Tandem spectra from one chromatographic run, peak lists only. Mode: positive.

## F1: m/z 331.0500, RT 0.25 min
55.050	4
56.965	25
80.948	61
82.945	26
84.045	4
96.922	85
98.919	22
112.895	4
127.932	5
134.018	5
140.068	10
143.032	21
149.068	4
151.047	5
164.022	5
169.986	5
196.878	5
203.015	7
211.070	8
211.106	24
211.996	100
225.054	35
243.065	35
269.045	26
287.054	56
287.122	5
305.065	24
331.053	58

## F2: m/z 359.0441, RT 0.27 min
62.982	8
96.922	4
132.003	9
134.019	4
138.052	5
146.019	4
160.035	3
178.009	2
189.061	2
191.040	4
199.990	16
204.024	13
226.007	3
255.033	7
257.048	8
269.048	51
270.052	2
287.059	15
301.038	12
315.053	4
359.044	100

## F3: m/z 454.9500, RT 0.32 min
80.948	43
96.922	4
118.086	5
173.140	3
254.787	3
315.081	3
364.965	3
374.778	3
396.991	100
418.981	20

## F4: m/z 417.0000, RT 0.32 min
51.900	3
62.982	4
75.067	3
80.948	20
82.945	3
112.895	3
135.003	31
180.904	4
191.040	4
199.991	34
255.032	4
255.248	3
269.050	6
298.958	7
337.035	4
359.045	5
381.025	100

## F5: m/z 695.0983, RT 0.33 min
160.012	6
204.025	14
269.048	29
271.280	7
287.058	8
315.080	12
337.061	90
359.043	100
403.009	12

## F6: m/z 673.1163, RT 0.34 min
199.990	9
203.077	3
204.025	7
279.057	4
315.079	68
337.023	3
337.062	100
338.064	6
381.026	32

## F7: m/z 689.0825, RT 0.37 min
182.042	3
315.079	100
315.116	4
316.083	3
353.036	19
396.992	14

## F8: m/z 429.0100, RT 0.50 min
56.965	5
136.062	38
137.065	3
199.076	5
225.055	19
243.065	21
261.075	4
269.044	15
287.054	46
305.065	17
331.044	100
332.046	5

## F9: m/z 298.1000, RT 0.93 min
61.011	7
97.028	11
136.062	100
145.032	5
298.097	7

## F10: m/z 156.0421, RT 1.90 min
72.937	69
73.938	7
74.015	4
74.096	8
90.948	10
113.964	61
114.966	10
115.964	23
130.063	10
131.974	25
132.975	7
156.042	100

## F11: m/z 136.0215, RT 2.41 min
56.965	3
72.937	3
79.054	3
81.070	3
91.054	5
109.064	3
136.022	100

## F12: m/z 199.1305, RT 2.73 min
74.097	44
91.054	10
100.075	8
199.130	100

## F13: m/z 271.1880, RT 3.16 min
84.976	8
123.057	9
184.837	10
185.982	11
197.894	9
271.188	100

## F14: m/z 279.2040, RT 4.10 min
56.951	4
72.024	5
80.948	28
120.138	5
133.987	5
206.012	6
246.184	5
279.204	100

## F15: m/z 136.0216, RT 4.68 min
74.057	3
76.086	3
79.055	3
91.054	3
93.070	3
98.878	2
107.086	6
109.076	3
119.086	3
125.114	3
136.021	100

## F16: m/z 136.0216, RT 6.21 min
70.942	3
76.928	2
109.076	11
117.045	2
136.022	100

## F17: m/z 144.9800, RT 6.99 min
62.929	18
103.956	13
121.966	100
144.982	3

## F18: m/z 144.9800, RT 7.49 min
62.929	19
103.956	13
121.966	100
144.982	3

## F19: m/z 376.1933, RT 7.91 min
331.135	4
333.150	19
335.166	100
336.169	9

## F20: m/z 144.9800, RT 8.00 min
62.929	19
103.955	13
121.966	100
144.982	3

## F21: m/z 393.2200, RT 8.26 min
307.135	13
309.151	30
311.166	19
327.161	14
329.177	100
330.179	9
347.188	58
348.190	4
365.200	3

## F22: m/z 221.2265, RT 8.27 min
90.948	7
113.964	26
131.975	6
138.959	34
156.970	100
186.988	4

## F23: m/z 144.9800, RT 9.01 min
62.929	19
103.956	13
121.966	100
144.982	3

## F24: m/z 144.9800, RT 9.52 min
62.929	16
103.955	13
121.966	100
144.982	4

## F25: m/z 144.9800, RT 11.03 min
62.929	17
103.956	13
121.966	100
144.982	4

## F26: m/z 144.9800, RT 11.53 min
62.929	20
103.956	12
121.966	100

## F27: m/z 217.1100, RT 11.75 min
135.055	22
135.065	15
148.086	24
175.098	100
176.080	20
177.089	15

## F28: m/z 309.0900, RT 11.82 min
62.898	3
78.908	4
90.977	21
169.989	7
227.036	7
228.019	7
229.014	15
268.061	100

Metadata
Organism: Mus musculus
Mass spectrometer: Q Exactive
Method: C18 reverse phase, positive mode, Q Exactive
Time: day 64
Social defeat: no (home cage control)
Strain: C57BL/6N
Latitude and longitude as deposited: 40.10 N, 107.25 W
Setting: normal light:dark cycle
Treatment: vehicle (borate-buffered saline)
Material: blood plasma
Project: ONR Primary - plasma
MassIVE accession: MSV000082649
